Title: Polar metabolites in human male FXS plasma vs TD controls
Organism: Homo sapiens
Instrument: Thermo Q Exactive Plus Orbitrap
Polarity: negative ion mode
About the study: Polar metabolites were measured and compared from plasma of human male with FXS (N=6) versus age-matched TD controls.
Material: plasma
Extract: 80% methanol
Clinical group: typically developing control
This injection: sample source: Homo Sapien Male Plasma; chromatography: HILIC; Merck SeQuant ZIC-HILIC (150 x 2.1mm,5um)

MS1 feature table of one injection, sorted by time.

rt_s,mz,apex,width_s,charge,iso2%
113,523.438,3.9e5,12,-,-
113,257.183,3.5e5,4,-,-
113,307.264,3.5e5,8,-,-
113,255.247,3.4e5,10,-,-
113,331.264,2.9e5,10,-,-
113,225.168,2.7e5,11,-,-
113,304.735,2.6e5,7,-,-
113,869.575,2.5e5,7,-,-
113,471.348,2.4e5,11,-,-
113,437.364,2.2e5,14,-,-
113,335.187,1.7e5,9,-,-
113,440.383,1.2e5,4,-,-
113,262.095,1.1e5,6,-,-
113,312.230,1.0e5,6,-,-
113,291.226,1.0e5,4,-,-
113,267.233,5.7e5,11,1,-
113,547.437,5.7e5,10,1,-
113,443.317,4.4e5,10,-,-
113,672.470,3.2e5,16,-,-
113,435.348,3.1e5,13,1,-
113,477.395,3.0e5,12,-,-
113,529.426,2.9e5,14,-,-
113,695.466,2.8e5,14,1,-
113,292.128,2.6e5,8,-,-
113,611.490,2.6e5,11,1,-
113,499.380,2.4e5,13,-,-
113,280.116,2.1e5,7,-,-
113,487.343,2.0e5,10,-,-
113,497.168,2.0e5,11,-,-
113,563.432,1.9e5,14,-,-
113,497.385,1.8e5,11,-,-
113,462.331,1.8e5,16,-,-
113,310.284,1.6e5,9,-,-
113,459.348,1.4e5,14,-,-
113,509.290,1.3e5,10,-,-
113,533.458,1.2e5,13,-,-
113,330.252,8.4e4,7,-,-
115,866.557,4.7e5,11,1,-
115,219.167,4.5e5,13,-,-
115,533.385,3.9e5,13,1,-
115,267.698,3.3e5,8,-,-
115,451.380,3.0e5,13,-,-
115,440.347,3.0e5,11,-,-
115,216.162,2.6e5,7,-,-
115,276.202,2.4e5,13,-,-
115,239.201,2.1e5,8,-,-
115,220.175,2.1e5,8,-,-
115,816.540,1.9e5,13,-,-
115,70.312,1.7e5,6,-,-
115,265.181,1.6e5,7,-,-
115,399.327,1.1e5,6,-,-
115,485.386,5.3e5,10,1,-
115,299.259,5.3e5,10,-,-
115,240.173,4.9e5,14,-,-
115,609.474,4.8e5,13,1,-
115,697.482,4.5e5,14,1,-
115,589.448,4.1e5,16,-,-
115,423.349,4.0e5,11,-,-
115,431.317,3.8e5,10,-,-
115,230.160,3.5e5,12,2,-
115,447.134,3.1e5,8,-,-
115,553.411,3.0e5,11,1,-
115,482.357,2.8e5,16,-,-
115,275.194,2.6e5,7,-,-
115,242.189,2.2e5,13,-,-
115,411.348,2.1e5,14,-,-
115,399.221,2.1e5,7,-,-
115,281.213,2.1e5,13,-,-
115,607.458,1.8e5,16,1,-
115,279.246,1.8e5,6,-,-
115,449.328,1.8e5,17,-,-
115,461.364,1.6e5,11,-,-
115,301.217,1.5e5,13,-,-
115,516.378,1.5e5,10,-,-
115,613.504,1.4e5,10,-,-
115,367.134,1.4e5,6,-,-
115,525.380,1.4e5,13,-,-
115,286.215,1.3e5,4,-,-
115,481.390,1.3e5,10,-,-
115,327.290,1.1e5,9,-,-
115,453.395,1.1e5,6,-,-
115,281.098,1.1e5,10,-,-
115,605.443,1.0e5,21,-,-
115,674.485,8.6e4,14,-,-
116,241.181,7.7e5,11,-,-
116,212.178,6.6e5,11,-,-
116,671.466,6.3e5,14,-,-
116,244.176,6.3e5,11,2,-
116,448.352,6.2e5,10,-,-
116,421.333,5.8e5,11,1,-
116,583.257,5.5e5,10,1,-
116,218.160,4.8e5,14,-,-
116,254.189,4.6e5,11,2,-
116,229.054,4.6e5,7,-,-
116,280.622,4.5e5,8,2,-
116,419.317,4.4e5,10,1,-
116,868.572,4.2e5,16,-,-
116,210.162,3.5e5,14,-,-
116,453.359,3.5e5,10,-,-
116,220.941,3.5e5,8,-,-
116,433.332,3.2e5,16,-,-
116,209.154,3.0e5,14,-,-
116,228.173,2.3e5,8,-,-
116,261.717,1.9e5,9,-,-
116,272.231,1.8e5,14,-,-
116,444.320,1.4e5,11,-,-
116,249.153,1.4e5,4,-,-
116,391.286,7.5e5,10,1,-
116,461.328,6.1e5,14,-,-
116,435.312,5.0e5,13,1,-
116,451.343,4.7e5,13,1,-
116,457.354,4.1e5,11,1,-
116,249.078,3.5e5,11,-,-
116,425.327,2.9e5,13,-,-
116,469.354,2.8e5,10,-,-
116,266.889,2.7e5,7,-,-
116,441.359,2.5e5,11,-,-
116,411.312,2.3e5,16,-,-
116,235.170,2.1e5,11,-,-
116,222.938,2.0e5,7,-,-
116,479.374,1.9e5,8,-,-
116,397.332,1.7e5,14,-,-
116,524.441,1.6e5,13,-,-
116,531.370,1.5e5,13,-,-
116,411.185,1.5e5,7,-,-
116,459.312,1.5e5,11,-,-
116,234.173,1.4e5,6,-,-
116,477.359,1.2e5,6,-,-
116,407.317,1.1e5,13,-,-
116,413.327,9.7e4,10,-,-
117,241.072,6.8e5,8,-,-
117,279.614,5.5e5,8,-,-
117,371.190,5.3e5,7,-,-
117,211.170,3.3e5,14,-,-
117,417.301,3.1e5,11,-,-
117,255.088,3.1e5,7,-,-
117,211.024,2.9e5,7,-,-
117,237.149,2.7e5,8,-,-
117,393.302,2.5e5,13,-,-
117,244.138,2.3e5,9,-,-
117,455.338,2.2e5,14,-,-
117,699.496,2.1e5,11,-,-
117,217.170,1.7e5,6,-,-
117,240.675,1.5e5,7,-,-
118,507.369,4.5e5,12,1,-
118,409.296,3.0e5,14,-,-
118,236.096,2.6e5,7,-,-
118,513.417,2.4e5,11,-,-
118,253.181,2.4e5,14,-,-
118,477.322,2.2e5,14,-,-
118,505.354,2.0e5,13,-,-
118,673.481,1.9e5,21,-,-
118,264.891,1.7e5,7,-,-
118,395.317,1.4e5,10,-,-
119,481.354,7.3e5,14,-,-
119,197.154,6.7e5,10,-,-
119,195.138,5.3e5,13,-,-
119,383.153,4.6e5,7,-,-
119,205.159,4.3e5,16,-,-
119,479.338,4.2e5,16,1,-
119,239.165,3.8e5,11,-,-
119,407.280,2.5e5,13,-,-
119,213.186,2.4e5,9,-,-
119,490.362,2.4e5,13,-,-
119,310.839,1.9e5,7,-,-
119,239.085,1.7e5,8,-,-
119,405.265,1.4e5,16,-,-
119,451.307,1.2e5,14,-,-
119,269.140,4.5e5,8,-,-
119,241.574,1.6e5,10,-,-
119,433.296,1.4e5,13,-,-
119,367.286,1.4e5,13,-,-
119,377.270,1.2e5,17,-,-
119,285.207,8.8e4,6,-,-
120,847.591,3.9e5,17,-,-
120,389.270,2.9e5,27,-,-
120,185.154,2.9e5,11,-,-
120,239.075,2.2e5,8,-,-
120,510.253,2.0e5,11,-,-
120,764.565,2.0e5,14,-,-
120,193.090,2.0e5,7,-,-
120,423.312,1.1e5,9,-,-
120,317.187,1.1e5,4,-,-
120,405.301,1.0e5,11,-,-
120,424.352,8.9e4,6,-,-
120,418.305,8.0e4,6,-,-
121,415.322,2.8e5,13,1,-
121,319.264,1.9e5,10,-,-
121,352.086,9.8e4,7,-,-
121,369.301,8.6e4,6,-,-
121,415.216,6.8e4,6,-,-
121,381.301,6.5e4,6,-,-
122,182.130,7.0e5,11,2,-
122,453.323,6.4e5,11,1,-
122,187.133,5.2e5,11,-,-
122,120.065,4.6e5,113,-,-
122,616.471,3.1e5,18,-,-
122,226.157,3.0e5,11,-,-
122,512.269,2.6e5,13,-,-
122,363.254,2.5e5,9,-,-
122,245.067,2.4e5,10,-,-
122,204.081,2.2e5,9,-,-
122,735.531,1.6e5,10,-,-
122,302.176,1.5e5,9,-,-
122,256.101,2.9e5,7,-,-
122,234.064,1.6e5,7,-,-
122,481.281,1.2e5,10,-,-
122,497.349,1.1e5,13,-,-
122,455.248,9.4e4,6,-,-
122,447.312,8.2e4,13,-,-
123,193.123,6.4e5,10,-,-
123,185.118,4.4e5,14,-,-
123,763.562,3.9e5,21,-,-
123,429.301,3.8e5,10,-,-
123,201.022,3.0e5,7,-,-
123,213.149,1.7e5,10,-,-
123,211.133,1.6e5,6,-,-
123,247.072,9.1e4,4,-,-
123,614.456,2.2e5,14,1,-
123,227.120,2.1e5,7,-,-
123,526.295,2.0e5,10,-,-
123,253.145,1.9e5,10,-,-
123,642.487,9.7e4,17,-,-
123,379.286,9.3e4,13,-,-
123,487.328,9.1e4,9,-,-
123,440.146,8.5e4,6,-,-
123,513.272,7.8e4,7,-,-
123,400.250,7.7e4,7,-,-
123,383.281,7.3e4,9,-,-
125,157.086,3.4e5,10,-,-
125,761.547,2.4e5,13,-,-
125,279.018,1.0e5,6,-,-
125,341.270,1.9e5,11,-,-
125,617.475,1.7e5,18,-,-
125,351.254,1.5e5,24,-,-
125,588.440,1.5e5,11,-,-
125,464.314,1.0e5,11,-,-
125,597.305,7.5e4,9,-,-
126,213.089,2.9e5,24,-,-
126,97.039,2.3e5,6,-,-
126,152.046,1.9e5,9,-,-
126,630.342,1.8e5,11,1,-
126,82.945,1.5e5,7,-,-
126,160.062,1.4e5,11,-,-
126,373.275,8.8e4,10,-,-
126,524.279,7.3e5,10,1,-
126,619.289,3.4e5,11,1,-
126,502.295,1.9e5,11,-,-
126,353.270,1.8e5,13,-,-
126,432.311,1.6e5,9,-,-
126,497.276,1.5e5,7,-,-
126,632.356,8.3e4,7,-,-
127,167.107,4.2e5,14,-,-
127,119.049,3.1e5,7,-,-
128,225.069,5.8e5,11,-,-
128,628.326,4.4e5,10,1,-
128,385.169,3.3e5,9,-,-
128,222.113,1.3e5,6,-,-
128,595.289,1.2e5,10,-,-
128,496.281,1.1e5,10,-,-
128,485.312,9.8e4,9,-,-
128,523.362,9.7e4,14,-,-
128,436.283,9.6e4,10,-,-
128,485.266,9.0e4,11,-,-
128,327.254,8.8e4,13,-,-
128,259.028,8.7e4,6,-,-
128,471.297,8.4e4,7,-,-
128,503.323,7.2e4,7,-,-
128,610.373,6.8e4,7,-,-
129,135.044,6.0e5,10,-,-
129,165.040,5.3e5,11,-,-
129,217.017,3.8e5,9,-,-
129,180.102,2.5e5,7,-,-
129,202.090,2.3e5,6,-,-
129,244.041,1.9e5,7,-,-
129,481.236,1.4e5,10,-,-
129,149.096,1.3e5,9,-,-
129,221.081,9.7e4,6,-,-
129,390.273,9.3e4,18,-,-
129,480.310,7.1e5,13,1,-
129,225.059,4.9e5,12,2,-
129,463.284,3.9e5,10,-,-
129,474.263,3.5e5,9,1,-
129,542.326,3.5e5,10,1,-
129,504.310,3.4e5,8,-,-
129,339.254,2.4e5,13,1,-
129,506.326,1.6e5,8,1,-
129,508.341,1.6e5,11,-,-
129,503.301,1.5e5,11,-,-
129,492.310,1.5e5,16,1,-
129,574.316,1.2e5,7,-,-
129,528.310,1.1e5,9,-,-
129,387.185,9.6e4,9,-,-
129,608.354,8.4e4,8,-,-
129,355.249,7.2e4,17,-,-
130,152.995,6.2e5,13,-,-
130,452.279,5.0e5,10,1,-
130,570.342,3.8e5,11,-,-
130,483.252,2.6e5,10,-,-
130,174.022,2.4e5,24,-,-
130,602.310,2.0e5,11,-,-
130,119.060,1.8e5,9,-,-
130,225.571,1.4e5,9,-,-
130,329.234,1.2e5,18,-,-
130,385.239,1.2e5,9,-,-
130,155.070,1.1e5,8,-,-
130,191.107,1.1e5,7,-,-
131,461.268,5.4e5,10,1,-
131,520.342,3.5e5,10,1,-
131,522.357,2.5e5,13,-,-
131,431.220,2.1e5,11,-,-
131,555.342,1.9e5,11,-,-
131,490.295,1.8e5,10,-,-
131,566.347,1.5e5,13,-,-
131,484.259,1.4e5,11,-,-
131,393.241,8.5e4,8,-,-
131,449.131,8.2e4,11,-,-
132,80.964,8.0e5,158,-,-
132,78.958,5.4e5,13,-,-
132,578.311,3.9e5,10,1,-
132,468.249,3.5e5,11,1,-
132,458.240,2.7e5,13,-,-
132,423.252,1.9e5,10,-,-
132,492.250,1.6e5,13,-,-
132,579.342,1.5e5,12,-,-
132,163.075,1.3e5,18,-,-
132,156.115,1.2e5,7,-,-
132,333.207,8.8e4,23,-,-
132,540.331,5.4e5,11,1,-
132,464.278,4.8e5,11,1,-
132,550.316,3.6e5,10,1,-
132,488.279,3.1e5,11,1,-
132,564.331,3.1e5,9,1,-
132,607.346,2.5e5,11,-,-
132,568.362,2.3e5,15,1,-
132,542.346,1.7e5,11,-,-
132,419.257,1.5e5,17,-,-
132,571.345,1.3e5,11,-,-
132,455.219,1.1e5,11,-,-
133,79.956,4.5e5,13,-,-
133,79.955,2.3e5,14,-,-
133,287.612,1.2e5,8,-,-
133,273.135,1.2e5,13,-,-
133,240.981,2.1e5,9,-,-
133,559.335,1.8e5,10,-,-
133,568.326,6.9e4,11,-,-
134,188.006,7.1e5,10,-,-
134,288.620,3.2e5,9,2,-
134,180.019,1.9e5,13,-,-
134,395.220,1.5e5,10,-,-
134,143.070,1.3e5,16,-,-
135,554.311,7.7e5,9,1,-
135,465.250,3.0e5,11,1,-
135,542.310,2.9e5,10,1,-
135,343.131,8.4e4,7,-,-
136,407.221,3.3e5,11,1,-
136,204.981,2.9e5,7,-,-
136,133.058,2.3e5,18,-,-
136,230.012,1.6e5,8,-,-
136,231.051,1.4e5,7,-,-
136,325.238,1.3e5,20,-,-
136,175.123,1.3e5,11,-,-
136,115.050,9.8e4,11,-,-
136,290.117,9.0e4,9,-,-
136,395.257,7.3e4,9,-,-
136,446.291,3.1e5,14,1,-
136,636.322,1.8e5,9,1,-
136,229.108,1.6e5,13,-,-
136,299.186,9.8e4,11,-,-
136,581.242,9.5e4,14,1,-
137,528.295,5.3e5,9,1,-
137,154.099,3.7e5,13,-,-
137,159.102,3.2e5,16,-,-
137,331.130,2.7e5,10,-,-
137,136.039,2.2e5,27,-,-
137,190.050,2.1e5,7,-,-
137,89.013,2.0e5,7,-,-
137,135.066,1.6e5,10,-,-
137,221.104,1.5e5,9,-,-
137,200.057,1.4e5,9,-,-
137,407.244,1.3e5,9,-,-
137,176.046,1.2e5,9,-,-
137,187.023,1.2e5,7,-,-
137,211.073,1.1e5,7,-,-
137,247.072,1.1e5,9,-,-
137,166.050,1.1e5,7,-,-
137,204.088,1.0e5,9,-,-
137,95.013,9.0e4,23,-,-
137,137.023,7.7e4,9,-,-
138,309.207,5.5e5,10,1,-
138,381.205,2.3e5,10,1,-
139,129.091,6.6e5,11,-,-
139,141.091,5.1e5,14,-,-
139,287.023,1.2e5,9,-,-
139,162.115,1.1e5,6,-,-
139,123.901,1.0e5,11,-,-
139,263.129,2.5e5,7,-,-
139,329.176,1.8e5,17,1,49
139,234.109,1.3e5,11,-,-
139,631.241,1.2e5,9,1,-
